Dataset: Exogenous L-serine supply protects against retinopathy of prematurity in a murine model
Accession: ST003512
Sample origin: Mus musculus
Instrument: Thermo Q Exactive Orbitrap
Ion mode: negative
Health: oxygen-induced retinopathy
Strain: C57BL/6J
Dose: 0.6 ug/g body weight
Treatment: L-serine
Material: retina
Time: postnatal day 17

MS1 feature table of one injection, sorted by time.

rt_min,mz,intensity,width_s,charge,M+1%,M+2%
2.21,85.0030,4.5e4,8,-,-,-
2.21,123.0297,4.3e4,98,-,-,-
2.21,135.0185,4.1e4,5,-,-,-
2.21,167.0559,4.0e4,7,-,-,-
2.21,176.0450,4.0e4,21,-,-,-
2.21,180.0763,4.0e4,140,-,-,-
2.21,178.0718,3.9e4,132,-,-,-
2.21,155.0446,3.9e4,9,-,-,-
2.21,192.0875,3.6e4,120,-,-,-
2.21,232.0826,3.6e4,43,-,-,-
2.21,132.0188,3.5e4,52,-,-,-
2.21,162.0294,3.2e4,39,-,-,-
2.21,156.9391,3.1e4,158,-,-,-
2.21,128.0338,2.8e4,7,-,-,-
2.21,101.0343,2.8e4,9,-,-,-
2.21,192.0513,2.7e4,5,-,-,-
2.21,109.0030,2.6e4,9,-,-,-
2.21,189.0403,2.6e4,78,-,-,-
2.21,149.0341,2.5e4,16,-,-,-
2.21,85.0394,2.5e4,17,-,-,-
2.21,195.0873,2.4e4,13,-,-,-
2.21,93.0194,2.4e4,8,-,-,-
2.21,144.0294,2.3e4,9,-,-,-
2.21,96.0190,2.2e4,89,-,-,-
2.21,136.0137,2.2e4,107,-,-,-
2.21,245.1143,1.9e4,116,-,-,-
2.21,194.0669,1.9e4,9,-,-,-
2.21,202.1083,1.8e4,118,-,-,-
2.21,103.0288,1.8e4,58,-,-,-
2.21,221.8942,1.8e4,18,-,-,-
2.21,88.4905,1.7e4,27,-,-,-
2.21,135.9436,1.6e4,20,-,-,-
2.21,257.0779,1.6e4,13,-,-,-
2.21,153.0767,1.5e4,22,-,-,-
2.21,279.6740,1.4e4,37,-,-,-
2.21,163.1112,1.4e4,31,-,-,-
2.21,121.0029,1.4e4,35,-,-,-
2.21,78.3554,1.2e4,30,-,-,-
2.27,258.0984,1.2e4,37,-,-,-
2.27,156.0300,1.2e4,20,-,-,-
